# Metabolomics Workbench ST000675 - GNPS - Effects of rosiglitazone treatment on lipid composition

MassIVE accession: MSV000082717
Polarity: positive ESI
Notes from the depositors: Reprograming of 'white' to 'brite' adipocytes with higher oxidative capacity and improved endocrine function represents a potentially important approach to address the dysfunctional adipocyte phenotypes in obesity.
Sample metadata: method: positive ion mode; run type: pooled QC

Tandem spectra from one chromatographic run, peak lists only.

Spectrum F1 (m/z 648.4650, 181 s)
133.0871,43 239.1485,112 309.2850,56
331.1734,44 631.4380,1000 648.4637,990

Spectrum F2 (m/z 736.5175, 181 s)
309.2780,467 719.4884,623 736.5172,1000

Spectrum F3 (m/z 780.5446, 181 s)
133.0835,34 309.2789,255 393.2975,33
763.5141,605 780.5449,1000

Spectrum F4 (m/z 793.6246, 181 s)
184.0749,139 219.1681,76 221.1737,457
408.3053,1000 702.3499,271 702.3817,814
793.6188,433

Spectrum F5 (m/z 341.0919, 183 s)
152.0630,136 229.0347,42 229.0497,126
323.2263,199 341.0918,1000

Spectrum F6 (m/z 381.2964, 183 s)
126.0928,42 260.9526,91 323.2295,236
381.2956,1000

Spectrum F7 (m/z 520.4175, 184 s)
309.2791,1000 503.3864,225 520.4207,591

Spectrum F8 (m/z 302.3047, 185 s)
88.1124,39 95.0482,20 121.1026,11
135.1152,12 155.1403,26 167.0756,13
189.0001,28 267.1650,34 267.1969,168
267.2234,25 267.2376,17 284.9556,17
285.1188,87 285.1986,52 285.2455,121
302.3030,1000

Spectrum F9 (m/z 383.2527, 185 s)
323.2252,1000 341.2358,44 383.2553,692

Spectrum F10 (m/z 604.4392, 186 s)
195.1218,53 309.2794,76 587.4097,1000
604.4396,472

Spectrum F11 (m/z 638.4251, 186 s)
59.0637,107 337.0276,56 394.0721,60
419.2310,74 475.2993,62 525.1861,65
526.1819,133 581.2419,68 582.2404,706
593.3575,74 620.3105,38 621.3030,148
638.4256,1000

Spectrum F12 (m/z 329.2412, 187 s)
59.0697,9 98.9852,123 163.0739,11
174.9934,73 176.9909,23 186.0704,8
186.1069,8 250.9868,26 251.0036,9
252.9995,62 312.1503,15 329.2427,1000

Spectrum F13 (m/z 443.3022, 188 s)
309.2117,428 322.2082,41 323.2273,1000
383.2467,209 383.2817,144

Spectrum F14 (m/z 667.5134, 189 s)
309.2093,202 323.2239,243 383.2467,38
607.4938,150 649.4855,12 667.5161,1000

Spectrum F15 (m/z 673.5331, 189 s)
329.2414,1000 367.2819,187 389.2588,47
613.4971,54 673.5342,562

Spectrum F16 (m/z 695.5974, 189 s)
351.3074,1000 580.5407,84 695.5916,246

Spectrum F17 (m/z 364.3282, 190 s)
95.0862,60 253.2503,65 254.2573,121
255.2598,209 272.2675,46 273.2690,92
323.2275,323 327.2867,139 328.2809,54
329.2959,1000 347.3061,671

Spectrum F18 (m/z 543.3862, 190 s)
111.0419,70 133.0815,26 309.2717,59
309.2857,59 375.2971,21 413.3126,158
413.3310,124 483.1740,98 508.3183,50
525.3715,115 543.3871,1000

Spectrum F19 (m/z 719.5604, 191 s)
604.5395,29 659.2662,92 659.2976,491
675.4692,93 677.2891,62 719.5546,1000

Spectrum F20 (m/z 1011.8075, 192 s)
667.5169,1000 727.5756,139 951.6940,177
951.7754,63 1011.8124,966

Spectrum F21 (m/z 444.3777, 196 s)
59.0637,293 310.2136,13 323.2239,20
324.2294,35 384.2360,18 399.2532,39
427.2300,22 427.3140,14 427.3659,21
444.3794,1000

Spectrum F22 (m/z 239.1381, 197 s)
59.0541,89 117.0903,107 128.0385,75
155.0410,41 163.0785,462 169.0948,171
170.0864,129 197.0888,231 239.1373,1000

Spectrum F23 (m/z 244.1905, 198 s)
57.0744,201 69.0766,44 81.0678,335
83.0012,388 88.1150,100 91.0545,152
97.0628,52 124.0228,59 139.1096,63
142.9790,127 143.0609,922 186.0103,290
198.1810,225 209.1872,308 226.1761,1000
227.1259,561 227.1692,441 227.1961,321

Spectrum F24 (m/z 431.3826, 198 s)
59.0690,8 147.0606,13 175.1472,24
228.1918,81 371.1551,62 431.3861,1000

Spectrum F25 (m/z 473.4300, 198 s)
59.0626,245 88.1147,156 111.0506,74
112.9924,124 353.2390,275 390.1944,84
413.2596,1000 456.3432,392 473.4293,115

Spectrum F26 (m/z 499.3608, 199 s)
235.1203,38 247.2329,34 309.2802,436
338.1975,22 372.9764,21 373.9675,34
446.3759,38 453.2381,23 464.3796,69
499.3635,1000

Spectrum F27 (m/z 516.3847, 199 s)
199.0951,53 309.2766,89 499.3600,1000
516.3861,54

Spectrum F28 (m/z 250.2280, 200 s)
84.0817,26 95.0894,55 124.0885,413
150.1005,52 164.0645,55 166.1342,633
167.1523,55 208.1836,386 215.1282,42
250.2245,1000

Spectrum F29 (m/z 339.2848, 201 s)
98.9751,79 159.0011,120 219.0507,125
279.0492,123 339.2856,1000

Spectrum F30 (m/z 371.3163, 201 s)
59.0649,1000 101.0578,331 128.9569,249
309.2774,386

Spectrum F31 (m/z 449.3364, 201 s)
59.0637,562 320.0451,55 367.2794,29
449.3398,1000

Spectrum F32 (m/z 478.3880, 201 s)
88.1146,860 337.2739,79 371.1072,83
461.1338,93 478.3820,1000

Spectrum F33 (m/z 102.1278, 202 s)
58.0674,64 60.0487,877 60.0839,162
72.0862,45 74.0989,53 102.1302,1000

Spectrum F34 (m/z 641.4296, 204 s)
219.1758,1000 553.2702,195 583.4067,388
583.4481,67 597.2247,101 641.4382,664

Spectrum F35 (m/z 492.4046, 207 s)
100.1143,41 102.1287,412 251.0459,271
307.1071,201 363.1740,969 369.0098,48
397.0904,50 411.1006,84 419.2346,588
475.2932,1000

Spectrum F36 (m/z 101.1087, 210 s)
55.0546,112 55.0610,99 56.0629,363
59.0652,506 60.0518,52 101.1070,1000

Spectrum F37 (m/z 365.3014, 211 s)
67.0567,10 84.0817,33 109.1022,53
185.0401,12 245.0664,17 282.1449,25
305.2421,21 321.0443,5 347.3005,22
365.3026,1000

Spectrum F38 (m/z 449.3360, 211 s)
59.0644,431 342.9989,30 343.0199,27
389.1576,39 431.0715,92 449.3369,1000

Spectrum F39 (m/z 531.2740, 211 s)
119.0852,380 133.0679,106 243.0945,114
397.2035,73 426.9758,76 531.2731,1000

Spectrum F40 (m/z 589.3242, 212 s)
59.0618,155 219.0729,104 485.0695,39
589.3257,1000

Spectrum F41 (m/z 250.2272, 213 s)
123.0890,105 124.0857,503 125.1049,58
166.1324,369 167.1467,134 208.1804,709
250.2268,1000

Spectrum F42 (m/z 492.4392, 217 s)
101.1122,117 102.1265,474 127.0776,63
147.0617,84 251.0462,302 283.0340,70
307.0988,65 307.1136,191 341.0129,103
354.9946,131 363.1727,1000 391.2225,83
391.2881,230 411.0924,113 419.2319,580
475.2943,390 475.3070,466 492.4347,453

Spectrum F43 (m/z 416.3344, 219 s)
74.0991,55 88.1152,478 111.0418,40
120.0968,42 121.0977,84 175.0153,331
265.2551,83 309.2795,1000 399.2500,263
399.2716,51 399.2903,51 399.3170,331

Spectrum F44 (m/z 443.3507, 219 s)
88.1145,36 339.0182,142 425.3677,318
443.3465,1000

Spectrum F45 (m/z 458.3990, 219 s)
88.1178,127 121.0957,311 135.1204,526
149.1288,124 159.1211,171 163.1457,614
177.1653,226 189.1633,233 215.1822,249
229.1918,205 299.2310,293 335.2941,248
402.2235,658 405.3555,114 423.3483,140
423.3709,1000 441.3654,238 441.3759,142

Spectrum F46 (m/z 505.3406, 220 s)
59.0641,135 328.2873,38 357.0317,159
429.3737,218 461.0582,90 505.3442,1000

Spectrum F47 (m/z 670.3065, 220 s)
541.1500,175 541.1709,51 597.2238,239
653.2755,1000

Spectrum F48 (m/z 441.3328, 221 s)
101.1039,319 321.2034,427 383.3134,621
441.3363,1000

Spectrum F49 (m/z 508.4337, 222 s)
118.0835,284 118.1222,679 165.0857,168
281.0545,73 314.2778,77 435.2251,363
445.3831,368 463.3731,1000

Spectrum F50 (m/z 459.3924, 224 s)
59.0639,823 69.0469,791 205.0335,314
427.3465,454 442.2997,808 459.3904,1000

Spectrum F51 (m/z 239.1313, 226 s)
59.0535,365 84.0816,327 110.0292,249
152.0671,293 163.0782,455 197.0956,1000

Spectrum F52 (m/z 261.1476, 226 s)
98.9783,1000 99.9811,211 139.9965,458
140.0021,83 141.0056,251 158.9947,443
160.0000,534 174.8771,372 201.0606,199

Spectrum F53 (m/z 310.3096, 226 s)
101.0630,66 191.1029,54 237.1173,54
293.1792,447 293.2122,67 310.3109,1000

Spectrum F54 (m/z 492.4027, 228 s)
101.1073,103 102.1291,877 251.0482,148
307.1114,482 338.9983,58 363.1684,935
363.2065,40 411.1025,64 415.3205,43
419.2343,636 475.2925,1000 492.4017,493

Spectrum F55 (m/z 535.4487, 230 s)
59.0630,43 165.0885,266 165.0995,61
205.1243,96 363.1713,128 397.0346,111
398.0407,67 412.1071,79 427.3535,1000
428.0934,93 440.1323,164 445.3686,903
452.2406,71 475.2669,49 475.2885,49
475.3117,85 503.4322,220 535.4488,764

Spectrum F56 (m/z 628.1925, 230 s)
207.0301,78 223.0630,228 267.0004,222
281.0510,212 297.0815,79 341.0181,200
355.0698,901 371.1014,1000 429.0904,167
445.1185,277 593.1516,70 628.1923,870

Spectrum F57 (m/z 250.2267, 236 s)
59.0632,55 83.0600,65 108.0839,56
124.0837,302 166.1321,628 208.1822,877
250.2256,1000

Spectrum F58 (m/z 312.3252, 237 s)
74.0980,11 88.1158,8 102.0915,10
116.1042,9 157.0962,16 165.0927,13
167.1459,34 169.0987,8 179.1084,12
183.1067,22 211.1037,33 231.2036,15
277.2161,42 294.2943,17 295.1789,30
295.1954,22 295.2249,120 312.3260,1000

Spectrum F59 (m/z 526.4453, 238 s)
88.1148,431 223.0489,35 341.3011,29
362.0416,29 403.0408,46 413.2660,63
526.4448,1000

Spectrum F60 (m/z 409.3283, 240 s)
57.0810,64 149.0229,1000 150.0280,793
167.0293,247 167.0401,179 168.0412,110
280.1628,196 392.2694,253 392.2909,584

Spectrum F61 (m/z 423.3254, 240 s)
154.9357,26 165.0894,159 203.1453,29
214.9927,243 423.3285,1000

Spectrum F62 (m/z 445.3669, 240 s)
149.0959,90 165.0880,288 177.0910,59
189.1263,41 203.1040,105 205.1177,53
205.1285,42 362.1648,56 427.3539,1000
445.3623,572

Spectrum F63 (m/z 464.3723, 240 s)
74.0974,297 74.1035,169 147.0641,84
207.0322,225 223.0578,120 266.9850,75
267.0104,151 281.0453,210 281.0611,97
341.0187,298 343.0121,43 355.0602,260
355.0708,65 355.0802,43 417.3280,188
447.1002,97 464.3697,1000

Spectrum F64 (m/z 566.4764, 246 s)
88.1131,74 362.2560,41 369.3512,1000
428.3031,59 566.4758,205

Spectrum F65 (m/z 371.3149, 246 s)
59.0607,238 71.0877,87 83.0487,152
88.1146,129 101.0594,257 111.0430,197
111.0568,54 129.0559,953 129.0774,39
147.0670,344 241.1816,330 259.1822,162
259.1961,111 371.3196,1000

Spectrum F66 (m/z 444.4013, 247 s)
74.0998,171 102.1278,61 119.0828,66
121.1051,44 165.0873,104 361.2228,77
399.2668,121 409.3321,729 427.3464,83
427.3858,125 444.4061,1000

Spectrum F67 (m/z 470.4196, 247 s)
71.0884,31 100.1136,532 283.2251,124
298.1456,64 337.2766,282 351.2575,173
387.2307,73 393.2502,146 421.3470,114
435.3488,192 438.2588,116 453.3415,79
470.4160,1000

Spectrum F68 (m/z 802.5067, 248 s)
184.0761,308 617.4925,89 617.5153,178
740.2062,391 742.2466,196 784.5155,603
802.4950,1000

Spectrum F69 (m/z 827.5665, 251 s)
83.0877,11 100.1133,76 283.2676,5
415.2542,9 436.3388,13 437.2061,29
437.3521,17 521.3549,14 587.3741,11
642.5039,8 767.5162,13 774.6100,36
809.5834,13 827.5637,1000

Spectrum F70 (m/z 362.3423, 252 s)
108.0436,83 157.0887,40 183.0690,43
222.1156,71 241.9895,173 260.9312,103
262.1592,103 278.1526,504 279.1740,27
280.1582,80 290.1572,108 306.1788,316
306.1994,241 319.1882,28 327.2464,48
332.1867,116 346.2190,89 362.3420,1000

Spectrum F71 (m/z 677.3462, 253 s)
59.0626,54 553.1791,62 617.1873,16
677.3478,1000

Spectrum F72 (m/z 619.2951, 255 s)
88.1136,43 117.0104,52 523.2043,63
556.9914,174 589.2855,45 619.2947,1000

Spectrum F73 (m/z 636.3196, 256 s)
589.2715,231 619.3005,1000 636.3147,170

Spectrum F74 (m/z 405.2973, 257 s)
57.0746,96 59.0675,28 71.0900,123
84.0818,67 127.1483,123 149.0238,532
182.9863,25 222.8825,90 223.0236,27
233.1511,111 256.9674,87 261.1347,59
322.2067,228 388.3094,179 405.2945,1000
